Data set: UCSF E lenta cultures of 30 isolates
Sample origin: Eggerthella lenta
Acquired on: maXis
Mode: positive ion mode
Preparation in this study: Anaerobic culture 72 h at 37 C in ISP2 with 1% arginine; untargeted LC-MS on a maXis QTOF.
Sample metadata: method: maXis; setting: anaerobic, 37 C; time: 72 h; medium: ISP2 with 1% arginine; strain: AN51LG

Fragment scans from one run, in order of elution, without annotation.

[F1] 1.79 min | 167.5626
mz,intensity
84.960,100
156.054,55
165.061,24
125.988,19
158.995,19
147.050,14
109.063,13
149.041,11
133.012,9
98.976,9

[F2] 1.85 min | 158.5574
mz,intensity
98.974,100
116.976,46
156.054,33
130.066,29
152.985,25
90.949,24
140.107,17
125.001,14
95.977,13
138.041,13

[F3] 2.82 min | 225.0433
mz,intensity
225.043,100
207.033,72
191.001,42
209.014,30
208.033,14
191.999,11
210.990,9
192.998,7
118.996,6
134.095,6

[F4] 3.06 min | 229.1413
mz,intensity
229.137,100
199.125,23
183.090,21
130.069,19
92.056,18
196.063,18
212.163,14
84.079,14
200.149,13
115.052,12

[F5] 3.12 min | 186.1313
mz,intensity
163.115,100
145.105,70
127.093,33
181.125,18
75.026,15
127.964,12
89.041,12
99.060,12
123.085,12
84.962,11

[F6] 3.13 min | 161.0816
mz,intensity
161.082,100
145.050,28
117.018,12
75.026,11
147.049,10
146.050,9
128.052,9
119.000,7
151.069,7
93.037,7

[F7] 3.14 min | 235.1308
mz,intensity
235.131,100
136.010,12
206.092,9
203.109,9
115.055,9
186.115,9
216.046,8
151.039,8
233.088,8
188.105,7

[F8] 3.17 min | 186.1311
mz,intensity
163.117,100
145.105,78
127.092,33
84.961,29
75.026,21
86.096,20
181.128,18
186.133,17
114.962,16
167.107,15

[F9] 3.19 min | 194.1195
mz,intensity
194.118,100
106.059,20
166.092,20
179.092,17
117.072,17
175.116,17
139.123,16
175.028,16
107.087,16
97.063,13

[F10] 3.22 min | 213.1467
mz,intensity
213.147,100
79.055,7
167.062,7
189.023,7
123.077,7
105.067,5
169.055,5
126.990,5
105.027,5
187.066,5

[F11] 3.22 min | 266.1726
mz,intensity
266.175,100
209.078,22
136.062,20
177.093,18
244.062,16
225.078,16
151.150,15
167.064,15
231.092,14
90.947,13

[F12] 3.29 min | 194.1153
mz,intensity
194.117,100
182.075,41
138.054,31
136.046,27
135.044,18
153.147,18
171.072,18
182.962,13
156.034,13
156.060,12

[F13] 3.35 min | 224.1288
mz,intensity
182.121,100
207.035,92
136.113,90
180.145,87
113.967,60
165.093,49
182.995,48
202.106,47
126.054,46
164.119,46

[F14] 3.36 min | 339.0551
mz,intensity
339.053,100
123.078,49
84.044,34
120.082,29
95.081,27
130.068,25
84.961,22
139.073,21
191.107,21
237.115,20

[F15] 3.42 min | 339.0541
mz,intensity
339.054,100
337.118,12
188.071,10
154.072,8
110.069,7
209.077,6
169.075,6
337.237,6
279.122,6
281.070,6

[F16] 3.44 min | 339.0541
mz,intensity
339.055,100
337.120,16
188.074,8
337.201,6
337.157,5
210.093,5
169.076,5
123.061,5
121.107,5
149.064,4

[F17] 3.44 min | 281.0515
mz,intensity
281.050,100
267.000,57
248.990,52
265.020,42
209.012,19
203.002,19
279.093,16
207.061,16
266.018,15
207.034,14

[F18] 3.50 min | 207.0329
mz,intensity
207.033,100
191.001,91
192.002,17
118.998,9
133.013,8
164.986,8
162.970,7
178.964,6
151.024,5
189.023,5

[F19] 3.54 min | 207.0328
mz,intensity
207.033,100
191.001,73
192.002,15
162.969,10
133.013,8
192.999,7
178.964,6
151.024,6
118.998,5
196.974,5

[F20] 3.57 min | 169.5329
mz,intensity
158.025,100
167.032,65
109.064,24
149.018,23
168.020,12
123.081,8
157.009,7
126.024,6
167.085,6
119.033,5

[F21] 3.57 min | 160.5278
mz,intensity
158.024,100
75.026,57
149.019,29
140.012,24
133.011,18
134.968,16
130.983,15
159.023,14
132.960,13
141.017,12

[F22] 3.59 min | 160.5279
mz,intensity
158.024,100
75.024,40
149.022,15
114.953,14
149.046,11
140.022,11
150.971,9
150.019,9
130.986,9
159.023,8

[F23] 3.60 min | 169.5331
mz,intensity
158.025,100
167.030,36
149.017,9
140.016,8
168.024,7
127.075,7
79.054,6
147.007,6
160.100,5
124.082,5

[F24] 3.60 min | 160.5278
mz,intensity
158.025,100
149.020,36
75.025,18
114.952,17
151.025,16
141.010,13
153.970,11
132.962,11
159.022,11
150.014,10

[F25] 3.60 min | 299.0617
mz,intensity
285.010,100
250.966,53
267.000,49
286.012,26
281.054,25
268.981,25
206.993,19
278.970,17
299.058,15
178.963,15

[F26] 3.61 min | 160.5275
mz,intensity
158.026,100
75.025,72
140.016,32
159.026,30
141.007,28
114.952,28
132.961,27
133.010,26
149.042,20
149.023,12

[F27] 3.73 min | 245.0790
mz,intensity
245.078,100
212.082,43
213.076,12
211.078,10
120.079,8
243.103,7
155.017,7
101.059,5
149.096,5
150.106,5

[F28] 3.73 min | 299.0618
mz,intensity
285.008,100
286.009,65
266.998,61
268.980,58
250.967,32
178.966,25
299.063,23
287.010,17
278.976,15
248.989,15

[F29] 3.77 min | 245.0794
mz,intensity
242.110,100
208.102,85
169.089,69
191.042,61
221.149,60
115.055,56
229.036,56
93.068,55
170.079,52
219.012,52

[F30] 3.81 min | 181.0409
mz,intensity
158.026,100
167.029,33
149.020,19
75.028,11
140.015,8
149.047,8
123.079,7
169.032,7
114.950,6
97.971,6

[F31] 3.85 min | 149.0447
mz,intensity
149.047,100
133.014,32
125.039,17
86.021,15
79.053,13
75.025,13
135.006,11
116.971,10
127.829,9
115.010,4

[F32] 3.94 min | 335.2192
mz,intensity
335.224,100
155.040,18
184.038,17
248.094,16
141.043,15
223.035,15
114.950,15
242.905,14
207.061,14
234.141,14

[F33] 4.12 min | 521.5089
mz,intensity
498.497,100
442.482,27
460.683,23
185.051,19
228.921,18
481.046,18
395.475,17
165.062,16
395.214,16
279.109,16

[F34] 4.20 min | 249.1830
mz,intensity
249.183,100
123.011,4
169.099,4
179.058,4
166.043,4
197.042,4
229.029,4
216.997,4
85.102,4
231.095,4

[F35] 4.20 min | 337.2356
mz,intensity
337.235,100
335.215,32
237.113,24
251.058,21
139.003,18
212.121,16
252.099,16
332.111,15
109.064,15
100.081,15

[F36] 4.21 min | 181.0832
mz,intensity
158.026,100
181.087,73
159.973,35
123.080,33
149.022,29
123.040,27
159.023,26
141.036,24
174.918,22
157.019,22

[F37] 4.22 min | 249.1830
mz,intensity
249.186,100
243.100,21
210.092,15
114.032,14
170.997,14
170.040,13
207.138,12
193.093,12
95.026,12
169.031,12

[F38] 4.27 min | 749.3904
mz,intensity
375.198,100
376.204,27
358.199,14
343.179,7
377.198,5
344.175,4
377.228,3
359.197,3
375.134,3
195.084,3

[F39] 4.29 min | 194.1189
mz,intensity
194.116,100
135.041,44
153.101,18
109.897,14
158.999,14
134.960,13
149.113,13
153.060,12
149.055,12
144.014,11

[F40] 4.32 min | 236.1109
mz,intensity
236.112,100
180.048,28
147.069,28
219.071,24
179.044,20
224.026,19
99.989,16
205.061,16
146.058,15
162.926,14

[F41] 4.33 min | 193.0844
mz,intensity
135.042,100
118.948,88
95.083,83
99.028,78
110.967,72
153.952,69
118.028,67
183.034,62
98.990,59
136.080,59

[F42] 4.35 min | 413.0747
mz,intensity
413.075,100
411.089,8
119.087,5
263.126,5
245.081,4
337.180,4
291.106,4
97.067,4
182.130,4
224.125,4

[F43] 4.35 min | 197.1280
mz,intensity
197.127,100
185.871,18
190.992,18
157.017,15
137.097,14
132.087,13
85.068,13
154.965,13
139.007,12
81.069,12

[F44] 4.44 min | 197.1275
mz,intensity
98.056,100
115.960,99
113.071,59
110.039,56
111.113,53
144.988,52
122.098,48
132.950,47
151.148,47
139.077,43

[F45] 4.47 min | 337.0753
mz,intensity
337.075,100
299.062,10
223.064,7
281.051,7
187.028,5
225.041,5
186.031,5
191.001,4
196.032,4
207.029,3

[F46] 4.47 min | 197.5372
mz,intensity
186.029,100
195.034,46
75.027,25
196.030,16
187.026,16
177.024,16
114.951,15
130.984,14
133.011,11
148.993,11

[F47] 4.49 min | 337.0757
mz,intensity
337.076,100
299.063,19
281.051,10
300.063,4
265.022,4
225.044,4
283.036,3
282.053,3
248.987,3
267.000,3

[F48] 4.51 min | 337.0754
mz,intensity
337.076,100
299.062,12
281.052,7
191.001,4
188.972,4
187.027,3
223.064,3
248.988,3
265.022,3
207.033,3

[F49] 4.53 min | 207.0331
mz,intensity
207.033,100
191.001,75
192.002,19
133.013,11
164.985,8
160.952,7
178.964,6
118.999,6
151.024,5
196.975,5

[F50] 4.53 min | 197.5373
mz,intensity
186.029,100
195.035,68
75.026,34
114.951,19
188.972,19
177.024,17
187.025,15
130.983,15
132.964,12
149.044,11

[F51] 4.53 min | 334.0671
mz,intensity
223.064,100
225.044,56
207.033,50
299.060,27
186.029,25
224.064,24
191.002,18
195.037,16
209.015,16
209.025,14

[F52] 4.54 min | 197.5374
mz,intensity
186.029,100
195.036,62
75.026,30
114.952,18
196.034,13
187.025,13
130.983,11
133.013,10
188.971,9
132.962,9

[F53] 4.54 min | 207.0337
mz,intensity
207.034,100
191.001,96
162.970,12
194.012,11
133.015,10
189.022,9
193.000,9
178.965,9
151.018,8
192.003,7

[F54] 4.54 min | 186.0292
mz,intensity
186.029,100
177.027,36
75.027,22
130.982,18
114.950,16
133.013,16
148.993,16
97.997,13
150.980,13
134.012,11

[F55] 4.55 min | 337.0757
mz,intensity
337.076,100
299.065,10
300.060,4
335.219,3
225.061,3
281.049,3
186.030,3
195.035,3
191.003,2
223.067,2

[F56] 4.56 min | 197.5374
mz,intensity
186.029,100
195.034,75
75.025,36
196.033,22
187.028,21
114.952,20
148.994,20
133.013,19
132.962,18
130.984,17

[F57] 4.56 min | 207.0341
mz,intensity
207.033,100
191.001,92
192.002,24
119.000,12
196.975,12
164.983,10
192.994,9
186.030,9
160.956,8
160.991,5

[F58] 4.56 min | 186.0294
mz,intensity
186.029,100
75.026,30
148.995,21
132.964,21
151.021,17
134.016,16
173.048,14
167.041,12
114.955,11
177.059,11

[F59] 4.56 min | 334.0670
mz,intensity
223.064,100
225.044,56
207.032,43
191.003,31
299.062,26
195.032,21
186.029,20
281.054,17
209.012,14
188.971,12

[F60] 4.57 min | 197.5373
mz,intensity
186.029,100
195.035,85
177.023,19
187.029,16
75.025,11
196.031,7
149.046,6
130.983,5
151.024,4
178.022,4
